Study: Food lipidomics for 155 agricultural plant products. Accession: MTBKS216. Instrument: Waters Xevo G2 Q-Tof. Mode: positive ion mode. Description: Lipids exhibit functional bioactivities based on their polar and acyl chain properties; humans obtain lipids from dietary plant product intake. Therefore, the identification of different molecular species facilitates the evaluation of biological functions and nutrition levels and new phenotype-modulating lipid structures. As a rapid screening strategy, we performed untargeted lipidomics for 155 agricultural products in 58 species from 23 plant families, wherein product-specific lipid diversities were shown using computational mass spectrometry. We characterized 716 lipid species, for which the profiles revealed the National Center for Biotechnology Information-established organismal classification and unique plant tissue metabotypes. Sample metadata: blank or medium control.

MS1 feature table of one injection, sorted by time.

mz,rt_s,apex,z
251.180,646,1.7e2,-
1004.952,646,1.6e2,-
260.204,647,2.0e2,-
111.093,647,2.0e2,-
167.035,647,5.0e2,-
450.358,647,3.5e2,-
156.142,647,3.4e2,-
451.369,647,3.3e2,-
114.091,647,2.1e2,-
171.148,648,5.8e2,-
139.123,648,5.5e2,-
137.109,648,2.8e2,-
156.138,648,2.6e2,-
195.131,648,2.8e2,-
962.925,649,3.8e2,-
279.160,649,3.4e2,-
142.124,649,2.6e2,-
309.230,649,1.6e2,-
167.036,649,5.4e2,-
156.112,649,4.7e2,-
207.162,649,3.8e2,-
142.127,650,2.5e2,-
219.172,650,2.2e2,-
209.080,650,4.2e2,-
149.924,650,3.9e2,-
450.355,650,2.9e2,-
851.774,651,3.7e2,-
392.293,651,4.1e2,-
142.125,651,3.2e2,-
962.898,651,1.9e2,-
156.138,651,1.8e2,-
155.117,652,3.4e2,-
137.107,652,2.8e2,-
156.144,652,2.1e2,-
279.161,653,4.2e2,-
427.367,653,3.8e2,-
129.107,653,1.8e2,-
284.227,653,1.8e2,-
427.376,653,4.5e2,-
114.097,653,2.3e2,-
419.326,653,2.3e2,-
207.142,653,2.1e2,-
392.285,653,5.2e2,-
207.157,653,2.8e2,-
223.176,654,3.4e2,-
217.106,654,1.8e2,-
158.152,654,3.5e2,-
125.107,654,2.5e2,-
419.314,654,1.6e2,-
338.343,654,3.8e2,-
413.274,654,1.8e2,-
183.144,654,5.5e2,-
167.033,654,5.3e2,-
170.152,654,5.0e2,-
251.124,655,4.8e2,-
151.117,655,3.7e2,-
128.109,655,5.0e2,-
149.019,655,2.5e2,-
950.906,655,4.1e2,-
151.106,655,2.5e2,-
219.173,655,2.5e2,-
158.160,656,1.9e2,-
114.092,656,3.9e2,-
199.169,656,3.3e2,-
111.093,656,2.8e2,-
165.139,656,2.8e2,-
279.096,656,2.4e2,-
141.089,656,2.0e2,-
139.126,656,2.6e2,-
413.266,657,3.1e2,-
156.137,657,2.9e2,-
450.367,657,2.7e2,-
155.122,657,4.0e2,-
207.156,657,3.4e2,-
139.117,658,2.1e2,-
301.220,659,3.6e2,-
183.154,659,3.5e2,-
155.110,659,2.9e2,-
142.125,659,2.9e2,-
195.125,659,1.6e2,-
183.147,659,4.4e2,-
199.181,659,3.8e2,-
129.106,659,3.1e2,-
171.152,660,3.6e2,-
197.166,660,2.4e2,-
237.168,660,1.9e2,-
167.035,660,5.6e2,-
151.125,660,4.9e2,-
285.224,660,4.1e2,-
165.139,660,2.3e2,-
427.375,661,5.9e2,-
219.173,661,2.3e2,-
129.059,661,1.8e2,-
142.124,661,2.7e2,-
153.131,661,2.2e2,-
251.131,661,2.1e2,-
450.348,661,2.8e2,-
209.084,661,2.4e2,-
137.108,661,2.2e2,-
125.108,661,2.8e2,-
129.102,661,2.0e2,-
207.159,662,3.0e2,-
419.314,662,1.9e2,-
392.292,662,5.6e2,-
237.179,662,3.0e2,-
128.104,662,2.3e2,-
188.201,662,1.6e2,-
151.121,662,4.6e2,-
191.073,662,1.6e2,-
450.353,663,3.4e2,-
157.132,663,2.7e2,-
241.205,663,1.8e2,-
151.129,663,1.8e2,-
427.382,664,4.0e2,-
251.192,664,2.5e2,-
158.158,664,1.6e2,-
139.049,665,2.1e2,-
142.117,665,2.2e2,-
338.342,665,5.3e2,-
228.196,665,1.9e2,-
199.166,666,2.6e2,-
170.154,666,1.7e2,-
125.111,666,2.1e2,-
450.346,666,2.0e2,-
450.367,666,5.1e2,-
151.119,666,2.2e2,-
279.169,667,3.9e2,-
183.155,667,3.2e2,-
129.102,667,4.7e2,-
427.367,667,2.6e2,-
165.135,668,2.6e2,-
171.133,668,2.3e2,-
114.093,668,2.3e2,-
171.156,668,1.7e2,-
1595.497,668,1.6e2,-
155.114,668,3.1e2,-
129.107,668,2.5e2,-
206.156,668,2.3e2,-
183.150,668,5.7e2,-
207.160,668,3.4e2,-
419.306,668,2.1e2,-
279.093,668,1.7e2,-
199.167,668,3.8e2,-
158.150,668,2.0e2,-
158.156,669,3.4e2,-
371.320,669,3.2e2,-
209.078,669,2.1e2,-
198.163,669,2.1e2,-
170.153,669,1.8e2,-
338.348,670,3.5e2,-
158.159,670,3.3e2,-
279.153,670,3.1e2,-
167.040,670,2.6e2,-
197.163,670,2.1e2,-
171.115,670,1.6e2,-
155.111,670,4.4e2,-
265.140,670,1.8e2,-
156.139,670,1.6e2,-
327.076,671,1.9e2,-
279.158,671,3.4e2,-
450.371,671,2.4e2,-
207.157,672,2.6e2,-
195.129,672,1.7e2,-
137.106,672,2.6e2,-
219.177,672,3.5e2,-
450.355,672,4.7e2,-
251.116,672,1.7e2,-
165.133,673,3.1e2,-
413.264,673,2.0e2,-
449.345,673,1.9e2,-
209.079,673,1.8e2,-
1597.515,673,1.7e2,-
125.106,673,3.7e2,-
141.002,673,2.0e2,-
170.156,673,1.9e2,-
171.150,674,5.0e2,-
165.142,674,1.8e2,-
285.223,674,2.4e2,-
155.121,674,5.0e2,-
392.285,674,4.3e2,-
139.120,674,4.6e2,-
301.212,674,4.3e2,-
199.178,674,2.5e2,-
167.042,675,3.5e2,-
338.342,675,3.3e2,-
1596.494,675,2.2e2,-
171.146,675,4.1e2,-
209.083,675,2.2e2,-
156.145,675,5.6e2,-
427.372,675,5.1e2,-
188.201,675,2.4e2,-
167.031,676,3.1e2,-
142.125,676,2.8e2,-
191.063,676,1.7e2,-
128.107,676,3.8e2,-
301.221,676,3.6e2,-
209.073,676,3.1e2,-
237.186,676,2.3e2,-
114.092,676,2.2e2,-
171.133,676,2.0e2,-
